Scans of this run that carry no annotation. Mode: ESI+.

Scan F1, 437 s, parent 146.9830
119.0688 32
119.3991 13
121.9682 24
133.0797 100

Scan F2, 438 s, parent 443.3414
117.0857 12
169.0794 11
198.0024 11
211.8935 13
217.1522 11
314.7362 10
326.6652 11
389.1587 11
405.3097 11
443.3353 100

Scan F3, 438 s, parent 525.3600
116.1100 87
117.0857 85
123.0852 100
184.0771 92
215.1486 90
258.2842 87
309.1576 85
330.9816 85
454.1531 82
522.3600 93

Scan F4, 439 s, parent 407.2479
227.1125 35
235.0921 35
257.0076 33
263.1574 33
265.1338 35
293.1698 100
294.1775 60
318.1848 35
343.0900 34
407.2469 53

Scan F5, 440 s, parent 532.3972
108.0907 58
117.0911 65
166.1241 57
261.1065 82
263.1205 100
293.1700 56
385.2050 57
425.3136 63
433.2825 57
445.2577 64

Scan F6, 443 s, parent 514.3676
105.1118 38
117.0947 67
390.2089 40
446.2913 40
447.3093 38
492.3568 38
511.4014 55
511.5652 100
512.4062 53
512.5674 38

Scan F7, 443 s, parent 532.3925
91.0645 41
104.1069 70
108.0843 83
137.1075 100
166.1271 85
251.0912 40
404.8551 39
424.2646 45
473.2988 40
529.3251 40

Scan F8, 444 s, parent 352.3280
109.1026 100
121.1017 36
122.0981 35
123.0411 44
133.1005 49
139.1093 34
152.9886 40
171.1224 37
221.1950 35
235.1435 43

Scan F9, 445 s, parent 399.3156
119.0820 9
121.0995 8
173.1095 9
286.3176 8
310.3209 8
311.2939 10
330.0918 10
366.4023 10
397.2773 17
399.3099 100

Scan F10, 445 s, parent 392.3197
101.9646 36
149.0222 100
167.0361 36
174.1292 36
217.1554 36
224.9524 43
243.1606 35
262.1787 76
287.2040 47
390.2985 56

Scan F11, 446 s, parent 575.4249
135.0039 54
207.1318 58
297.2405 100
301.1443 48
311.2472 50
336.9834 51
447.3547 50
452.7888 53
519.2959 52
563.3663 53

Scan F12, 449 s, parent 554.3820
267.1438 23
267.1978 20
279.1492 17
291.1264 17
308.1523 30
309.2045 100
310.2167 20
454.7007 17
551.3630 18
554.3745 72

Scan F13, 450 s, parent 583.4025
139.0764 27
192.1125 29
242.1155 31
264.1786 33
302.2130 38
309.2035 51
373.2353 26
376.2520 27
437.2667 26
583.3950 100

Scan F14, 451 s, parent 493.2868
145.1020 34
182.9500 40
245.1974 36
321.1292 46
332.2155 37
405.3627 34
433.2500 99
434.2859 34
491.3148 33
493.2833 100

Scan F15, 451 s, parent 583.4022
108.0870 25
157.0998 24
212.1312 27
215.1468 31
233.1753 23
282.1767 23
301.1361 38
573.8113 23
580.3408 44
583.3948 100

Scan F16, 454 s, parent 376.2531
136.1132 72
164.1064 92
182.1238 45
241.1228 44
264.1220 96
265.1248 61
281.9164 41
316.2267 51
374.3011 88
376.2484 100

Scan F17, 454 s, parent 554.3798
115.0766 11
186.1281 12
201.0756 9
233.1804 9
251.0900 18
263.1309 13
296.1743 9
420.8192 9
447.3213 10
554.3726 100

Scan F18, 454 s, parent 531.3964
133.0639 75
158.0794 81
204.9521 75
240.1009 76
316.2357 84
336.1760 83
365.1968 98
376.2449 73
443.3900 100
462.2869 92

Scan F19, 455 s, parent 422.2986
121.1029 18
135.1187 26
163.0741 27
163.1075 23
184.1015 17
185.1102 18
209.1267 21
250.1450 100
251.1607 18
420.3039 19

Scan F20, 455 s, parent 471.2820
128.1060 43
139.0813 47
174.1193 49
179.0702 57
225.0769 88
249.1184 49
312.1611 46
411.2462 100
443.3243 50
444.3294 52

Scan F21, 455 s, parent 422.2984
113.0954 23
133.0846 31
236.1575 28
250.1432 100
250.1876 22
251.1488 26
309.2003 21
310.1606 28
335.2542 32
362.2784 25

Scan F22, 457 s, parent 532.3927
108.0872 91
223.1027 69
254.0812 71
264.1650 75
291.2118 97
335.2324 100
358.1686 84
401.2946 69
504.4061 72
529.3244 87

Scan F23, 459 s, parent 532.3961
117.0988 69
198.9915 54
207.1119 55
296.0785 64
304.1464 100
309.1232 55
335.2613 61
361.1692 55
411.1945 57
529.3754 56

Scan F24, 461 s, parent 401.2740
123.0366 59
151.0670 52
173.0857 41
235.0664 42
247.1334 39
341.2161 37
342.1800 39
379.2538 47
399.2681 93
399.3018 100

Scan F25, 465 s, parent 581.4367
225.1045 16
251.0852 15
263.1155 14
277.1853 16
301.1451 30
302.2097 100
303.2116 23
403.2218 15
579.3105 19
579.3724 14

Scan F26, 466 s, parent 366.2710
94.8617 53
121.1041 100
148.1127 98
149.0945 70
150.9741 46
167.1080 57
179.0753 50
226.1449 52
285.2138 56
298.9033 46

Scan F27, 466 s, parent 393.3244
109.1344 14
122.1134 13
123.0808 15
148.1264 16
191.1400 13
212.1370 16
258.0809 13
262.1787 100
263.1778 31
283.2543 13

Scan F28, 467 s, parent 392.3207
109.0679 6
133.1004 10
149.9999 7
150.0914 6
161.1367 6
206.1532 7
262.1774 100
263.1797 14
290.2339 8
338.1826 6

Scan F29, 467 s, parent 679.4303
207.9861 71
374.3106 61
378.2275 77
392.3061 100
393.3141 89
408.2812 66
532.3663 67
647.3356 73
676.4030 66
677.4642 79

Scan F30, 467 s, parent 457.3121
109.0991 34
145.1020 36
205.1571 36
216.1036 40
217.1113 35
281.1846 40
293.1745 100
307.2325 39
333.2486 36
397.2849 68

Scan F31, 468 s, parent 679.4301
137.0932 48
165.0587 56
181.0866 49
282.1835 57
324.1845 53
374.3028 100
379.2541 51
546.9814 54
574.2933 62
670.8854 52

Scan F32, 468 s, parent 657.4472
158.9689 25
267.1246 100
297.1854 28
323.1879 99
324.1920 44
374.3003 28
415.1762 62
433.1883 35
471.2433 36
528.2938 26

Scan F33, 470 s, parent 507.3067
153.0895 32
179.0695 32
197.0809 100
198.0837 30
220.9345 32
223.0904 34
357.1592 30
447.2562 41
448.2851 44
505.3255 35

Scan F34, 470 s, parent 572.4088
133.0867 83
236.1418 78
316.2105 83
339.1349 81
340.7164 83
374.3078 100
388.9625 84
389.2491 78
410.8671 78
516.3312 87

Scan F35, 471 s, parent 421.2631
153.0528 100
163.0700 47
171.0674 44
217.0553 41
225.1242 61
238.0999 42
295.1435 42
309.1377 47
312.9836 38
365.2534 41

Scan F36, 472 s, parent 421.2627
153.0535 100
186.1376 20
193.0516 19
225.1493 22
226.8907 19
291.2486 23
306.1869 22
418.0551 19
419.2662 42
421.2565 37

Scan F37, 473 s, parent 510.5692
109.0305 74
179.0687 83
179.1020 76
238.1432 90
254.2822 100
282.3156 88
282.8692 70
283.3146 71
337.1147 80
493.5571 86

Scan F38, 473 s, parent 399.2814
105.0728 26
111.0808 23
141.9641 27
151.0695 25
153.0553 100
163.0270 24
171.1493 24
206.1532 25
211.0947 31
239.2040 27

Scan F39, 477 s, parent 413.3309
97.0707 67
121.0665 59
135.0446 94
137.0558 61
153.0549 100
187.1491 56
211.1004 57
262.1124 61
321.0634 69
371.1771 62

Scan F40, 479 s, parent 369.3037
109.1012 71
129.0731 90
139.0108 68
143.0238 68
149.1359 78
181.0330 62
183.9529 71
225.1076 59
281.1835 100
287.3153 59

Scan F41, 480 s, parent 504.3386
180.0969 19
197.0839 23
206.1504 19
223.1499 21
232.1371 28
295.1576 19
377.3301 20
444.3094 24
502.3086 26
504.3314 100

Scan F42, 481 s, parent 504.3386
197.0829 97
234.1170 64
236.1265 100
390.1829 58
392.2135 58
395.1717 79
444.3104 84
444.3621 57
501.3599 59
502.3065 78

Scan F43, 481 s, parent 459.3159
122.0320 20
127.1165 20
190.0793 19
241.9731 20
272.1571 23
275.0806 20
343.2264 20
347.1562 21
401.3216 27
457.3457 100

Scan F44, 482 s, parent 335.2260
136.0139 8
138.0712 7
179.0965 8
183.0037 7
195.0849 11
223.0981 12
223.1248 8
224.1281 100
225.1328 38
236.1447 8

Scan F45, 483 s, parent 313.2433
99.0452 100
107.0486 23
125.0804 23
127.0383 62
147.0793 20
159.0264 20
187.0591 21
188.1714 24
223.1051 21
240.1744 20

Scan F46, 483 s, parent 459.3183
123.1160 15
201.1344 19
299.1129 16
327.9540 16
336.2160 14
337.1034 16
343.2350 18
386.2389 17
457.3471 37
459.3120 100

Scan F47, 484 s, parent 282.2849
97.1007 100
107.0867 72
109.0999 47
111.0797 60
121.1061 61
125.0985 65
131.0896 39
140.1180 39
183.0036 45
240.2669 48

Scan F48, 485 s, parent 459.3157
123.1171 12
135.1147 12
163.1568 12
235.1334 12
266.2009 15
275.1430 12
363.2478 15
399.1909 12
433.3340 13
457.3470 100

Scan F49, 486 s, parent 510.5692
179.0700 90
189.0928 52
207.0676 59
228.0840 60
254.2817 57
282.3172 89
283.3180 82
335.1735 75
393.0990 50
492.5400 100

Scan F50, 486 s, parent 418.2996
125.0583 48
149.0265 16
153.0549 100
154.0588 21
171.0626 29
248.1358 15
249.1075 32
309.1335 24
327.1908 15
367.2193 17

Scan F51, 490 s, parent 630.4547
186.1251 74
205.7905 43
234.1763 53
244.1694 40
331.2022 44
335.2149 74
389.2557 100
421.2567 54
505.3402 65
561.3790 54

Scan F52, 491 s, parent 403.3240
101.0641 43
123.0813 38
153.0550 36
155.0674 36
167.8420 40
207.0428 41
225.1702 36
353.1593 36
401.3056 37
403.3202 100

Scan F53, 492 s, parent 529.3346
119.0858 100
139.0459 49
209.1934 42
221.1090 44
225.0722 70
257.0970 44
302.1811 49
347.1832 52
348.2077 42
386.2248 50

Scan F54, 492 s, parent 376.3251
105.0319 27
123.0388 28
134.0941 31
153.0549 30
198.1284 28
201.0244 26
233.1235 31
262.1251 27
332.2028 29
376.3215 100

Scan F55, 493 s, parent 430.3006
131.0851 26
140.9627 25
179.0512 24
188.1523 26
213.9874 24
239.0899 25
275.0836 26
318.1698 100
365.1622 27
427.3316 26

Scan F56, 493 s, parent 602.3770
231.0889 45
239.0925 67
292.1549 45
335.2054 62
391.2697 58
491.2339 54
521.3994 55
542.3448 79
543.3819 100
599.3359 45

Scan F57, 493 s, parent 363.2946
121.1168 32
123.0820 39
153.0007 23
173.0071 23
176.0993 34
179.1408 100
199.0961 28
243.0453 23
320.1722 27
320.8457 24

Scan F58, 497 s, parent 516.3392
147.1164 13
213.0728 14
221.1187 25
248.1278 100
266.1411 37
335.2166 18
344.1844 18
404.2011 21
456.3079 39
457.3119 21

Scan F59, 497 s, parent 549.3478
109.1032 24
225.0766 21
235.1339 40
377.1897 28
378.1923 21
378.2308 18
437.2057 27
489.3142 22
547.3450 23
549.3406 100

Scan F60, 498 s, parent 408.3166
122.0803 45
148.0682 55
166.1211 86
167.1079 87
176.1052 93
178.1522 47
185.1234 43
221.1503 44
222.1163 57
250.1772 100

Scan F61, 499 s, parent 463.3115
95.0478 46
173.0987 42
197.0820 40
232.0551 43
259.0953 54
347.0866 43
351.1794 100
361.1306 43
403.2495 43
461.3295 69

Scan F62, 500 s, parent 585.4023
278.1422 38
279.1287 25
354.2384 31
400.4044 28
421.2537 100
422.2538 45
423.2649 28
516.3380 28
583.3506 27
583.4023 37

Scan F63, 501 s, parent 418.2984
150.0730 28
178.1337 24
188.9094 20
193.1262 26
260.1665 23
262.1736 23
284.1593 25
290.1728 22
306.1685 100
313.2127 22

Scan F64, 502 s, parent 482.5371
162.1279 60
181.1212 52
191.1289 44
208.1283 44
218.1281 43
236.1346 100
254.1342 60
254.2812 45
367.1428 46
418.2916 71

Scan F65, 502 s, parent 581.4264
292.1507 93
301.2086 85
317.1489 67
325.2097 100
335.1974 65
353.1756 57
409.2846 98
410.2717 60
421.2547 76
455.0357 57

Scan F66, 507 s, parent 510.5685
149.1309 31
202.1275 27
248.1256 51
249.1384 41
254.2850 83
282.3136 100
286.3121 76
287.3150 32
492.5512 99
508.3355 35

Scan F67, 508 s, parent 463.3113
191.1080 62
232.1316 49
236.1611 58
306.2036 98
351.1765 100
352.1767 75
391.3014 45
443.1630 56
460.2984 49
461.3168 80

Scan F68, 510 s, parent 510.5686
202.1225 22
230.1169 22
248.1277 100
249.1288 28
254.2828 23
266.1403 20
282.3146 26
283.3184 19
492.5483 38
493.5506 18

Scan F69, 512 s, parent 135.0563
93.1308 5
106.0768 43
120.0809 100
120.0962 43
121.0896 39
122.0862 37
122.9792 32

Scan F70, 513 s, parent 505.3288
224.0933 30
233.0781 31
237.1131 55
445.2563 35
502.2931 31
502.3820 81
503.3674 94
503.4003 52
503.5040 35
505.3268 100

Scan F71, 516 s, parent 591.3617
173.0963 47
263.1241 67
281.1431 58
282.1533 47
286.1433 55
305.1623 46
322.1699 54
323.1695 75
350.1619 100
589.4413 66

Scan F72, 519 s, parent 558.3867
157.1073 52
215.1684 53
277.1127 56
303.2616 56
316.1139 56
415.2439 60
446.2555 100
447.2454 90
515.4206 62
524.3422 53

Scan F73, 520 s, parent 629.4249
290.6989 66
295.1407 50
301.1513 47
308.1385 60
359.7973 51
415.2036 57
423.2859 53
568.4298 57
569.3201 56
627.4496 100

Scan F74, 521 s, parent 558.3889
154.8356 74
158.9639 100
216.9268 64
249.1137 66
249.1811 84
250.1151 67
353.0976 66
428.2332 72
446.2631 83
555.4205 96

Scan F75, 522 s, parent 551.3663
151.1114 22
185.0806 31
198.1262 23
309.7782 30
378.2516 23
437.2175 25
439.2287 30
492.5632 32
535.2047 25
549.3420 100

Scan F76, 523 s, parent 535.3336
150.0903 25
191.0687 25
193.0535 27
211.0618 27
236.1285 35
425.2234 29
426.1765 26
514.3982 27
533.4443 26
535.3270 100

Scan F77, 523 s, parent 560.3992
111.0013 29
247.1725 31
250.1834 29
350.2089 32
446.2507 42
448.2686 100
503.3380 36
544.4619 32
557.4024 43
558.3748 48

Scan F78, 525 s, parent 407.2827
123.0398 100
123.0765 65
165.0946 77
193.0766 65
203.0247 68
251.1485 94
319.1752 62
319.2226 65
405.1815 88
405.2281 85

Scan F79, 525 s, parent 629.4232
159.1020 24
186.1242 27
251.0869 40
302.9742 26
387.3316 25
435.2865 54
517.2886 33
570.6458 27
627.4396 36
629.4266 100

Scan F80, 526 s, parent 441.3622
145.0998 75
161.1344 76
172.1133 73
173.0991 87
176.1156 73
176.1605 82
201.1320 80
385.2859 85
389.3359 87
401.2902 100

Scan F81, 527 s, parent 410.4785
107.0838 5
109.1096 5
119.0842 7
121.1192 5
140.9984 5
157.0202 5
163.1212 5
191.1264 5
242.0508 5
410.4725 100

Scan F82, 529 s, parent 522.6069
163.1060 54
191.1375 56
225.1287 92
247.0870 57
264.1289 100
269.3183 50
319.8419 61
333.1184 56
442.1839 60
508.5222 54

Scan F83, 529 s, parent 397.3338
95.0849 47
135.1197 45
143.0872 54
154.0590 49
157.1599 51
165.0921 49
242.1253 53
308.3434 59
343.2123 62
397.3290 100

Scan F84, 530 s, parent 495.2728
163.1032 31
183.1438 30
203.0501 30
267.1241 43
293.1420 34
323.2533 35
355.2172 36
428.2945 30
493.2962 34
495.2656 100

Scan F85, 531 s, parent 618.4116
211.1005 97
235.1288 57
266.1297 50
279.1612 48
335.2258 100
375.8160 48
505.2871 54
551.3672 50
616.4373 70
616.4567 52

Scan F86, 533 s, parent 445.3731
107.0480 72
141.0556 68
149.0583 30
159.0801 42
184.8991 34
191.0742 52
226.9554 30
354.8090 31
414.8876 41
443.3449 100

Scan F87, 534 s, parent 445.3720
113.0600 53
121.0967 54
123.1096 68
141.0564 62
145.1212 50
182.0513 47
197.0487 74
244.1110 48
442.3660 59
443.3392 100

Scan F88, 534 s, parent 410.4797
123.0853 100
151.1478 93
184.0851 92
185.0434 72
194.9644 75
195.1173 87
214.0663 73
229.1930 78
261.1499 75
280.1977 75

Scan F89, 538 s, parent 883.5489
184.0797 14
226.9549 13
459.3853 15
461.3668 15
463.2957 23
471.1040 26
472.1089 22
473.1028 100
474.1090 25
551.3561 17

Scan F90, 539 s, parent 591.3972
293.1778 74
303.1924 66
320.9745 74
410.7503 72
479.2605 92
482.5304 74
483.5233 62
530.3444 69
531.3591 97
589.3626 100

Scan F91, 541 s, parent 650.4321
205.0889 38
223.0975 38
234.1461 32
566.2864 97
568.4199 74
589.4178 49
590.3676 40
590.4084 73
647.4243 100
648.4363 70

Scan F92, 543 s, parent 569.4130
163.0744 46
181.0518 91
181.0871 28
197.0811 29
207.0686 73
208.0670 28
209.0836 54
225.0768 43
235.0568 40
253.0701 100

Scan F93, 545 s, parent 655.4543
207.1008 15
233.0767 15
261.0769 14
279.0884 100
280.0868 26
297.0951 22
547.3231 14
609.3974 14
628.4668 14
653.3956 19

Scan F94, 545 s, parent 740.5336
184.0747 70
197.1521 54
286.3129 53
287.3093 43
323.1145 98
362.1597 100
410.2623 43
477.3159 56
685.4838 43
738.5033 56

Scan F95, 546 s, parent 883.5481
226.9544 77
306.3647 61
429.2510 71
473.1031 53
477.3185 100
478.3266 64
558.3842 62
816.4738 54
881.6564 59
883.5353 57

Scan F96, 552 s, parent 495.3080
96.0908 64
109.1045 61
136.0860 54
139.0764 63
155.0064 55
164.0808 54
180.0996 51
226.9519 100
249.2154 57
493.3397 53

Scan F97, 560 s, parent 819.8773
226.9479 4
360.3191 5
480.5157 14
481.5190 17
482.5295 100
483.5306 41
484.5322 5
486.3562 31
487.3644 5
572.3929 4

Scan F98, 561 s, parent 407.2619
179.0675 53
195.1063 50
198.0503 58
204.0868 50
237.1048 49
251.1296 61
297.2439 58
302.2333 51
387.2651 55
405.2227 100

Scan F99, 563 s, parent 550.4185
174.1246 21
202.1242 29
220.1374 16
221.1196 24
225.1287 23
248.1284 100
249.1288 21
266.1360 46
467.3833 16
486.3563 23

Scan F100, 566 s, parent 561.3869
237.1084 96
260.1505 44
275.1697 45
344.9691 44
389.3354 55
449.2480 85
498.4375 48
558.4430 75
559.4249 58
559.4820 100

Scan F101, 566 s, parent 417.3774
111.0074 25
135.1218 24
153.0550 24
158.9637 24
205.0858 23
310.1909 24
310.2645 31
357.2005 34
415.3938 30
417.3712 100

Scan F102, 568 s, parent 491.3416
123.1181 56
234.2096 59
379.2142 100
380.2134 68
415.2759 57
425.3707 74
454.1063 57
489.3194 83
489.3897 60
489.4064 67

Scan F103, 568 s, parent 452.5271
166.1573 86
195.1032 77
227.0915 82
235.1273 74
250.1713 81
292.2206 73
371.1693 74
383.1784 69
422.3304 100
449.2546 77

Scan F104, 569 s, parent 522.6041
123.0829 17
123.1139 17
181.0783 17
184.8920 16
295.1095 15
387.2449 15
464.5281 25
520.3022 16
520.3754 25
522.5966 100

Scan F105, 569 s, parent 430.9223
92.9426 20
121.1037 18
145.1019 17
151.1501 18
158.9635 39
160.0496 16
226.9539 100
429.2245 15
429.2596 31
429.3690 75

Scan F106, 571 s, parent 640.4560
275.1596 38
303.0984 35
325.2169 35
362.3456 39
466.3439 55
571.3296 35
577.4505 100
578.4626 69
580.4651 42
605.5172 36

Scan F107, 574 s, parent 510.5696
254.2851 100
258.2810 41
282.3146 64
283.3110 21
286.3103 34
396.2603 18
492.5551 73
493.5474 37
494.5486 23
508.5480 41

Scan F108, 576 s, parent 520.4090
149.0939 10
191.1063 19
209.1175 13
232.1338 20
250.1446 100
251.1483 20
278.1389 27
296.1490 22
408.2775 13
409.2797 13

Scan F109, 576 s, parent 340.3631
109.1036 96
114.0901 100
122.1002 92
130.1185 88
139.1105 88
188.1579 88
191.1702 86
279.7113 90
296.2972 86
315.1955 88

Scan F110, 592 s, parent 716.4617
145.0540 45
158.9612 49
242.9290 46
326.1654 46
347.1868 50
351.1513 62
518.5065 67
713.5137 100
713.5632 91
714.5588 86

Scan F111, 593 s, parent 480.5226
177.0910 35
228.2361 45
254.2836 100
255.2880 76
256.2613 59
286.3112 35
302.3396 40
324.3665 35
464.5234 71
478.5341 44

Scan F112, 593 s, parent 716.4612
235.1270 60
279.0954 100
421.2561 46
519.3578 53
659.4637 90
713.4307 48
713.5314 52
713.6459 50
714.5477 47
714.6073 50

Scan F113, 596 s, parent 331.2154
147.0797 15
212.1113 11
216.0542 11
235.0974 14
240.2614 12
255.1831 13
257.1134 19
273.1040 13
313.1887 12
331.2116 100

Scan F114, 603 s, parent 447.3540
149.0230 100
163.1466 27
179.0649 28
191.0659 26
333.2780 27
368.1278 26
445.2327 33
445.2681 62
445.3224 38
445.3572 90

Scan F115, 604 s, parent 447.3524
135.0779 15
149.0243 100
158.9663 23
235.1337 21
353.2581 15
399.2390 20
403.3177 17
445.2797 37
445.3141 31
445.3676 32

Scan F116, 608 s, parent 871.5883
177.0962 29
219.1419 29
361.2700 41
403.2088 25
426.4544 43
466.5364 100
467.5307 29
468.3602 26
545.3054 26
593.2819 49

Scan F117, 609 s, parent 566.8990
153.0572 15
205.1568 17
226.9521 100
246.9110 15
294.9333 17
362.9263 43
497.2822 15
563.3632 23
564.3831 27
565.3613 39

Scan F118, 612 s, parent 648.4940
245.1162 31
286.1443 100
304.1541 43
322.1615 33
350.1600 23
378.2279 98
379.2266 25
406.2227 57
434.2905 24
490.3553 28

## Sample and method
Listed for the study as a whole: Acropora, Porites
Mass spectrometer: maXis
Run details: method: maXis qTOF positive mode; transect sample: D; extract: 70% methanol; material: coral or algae tissue disc; setting: Flint island
Project: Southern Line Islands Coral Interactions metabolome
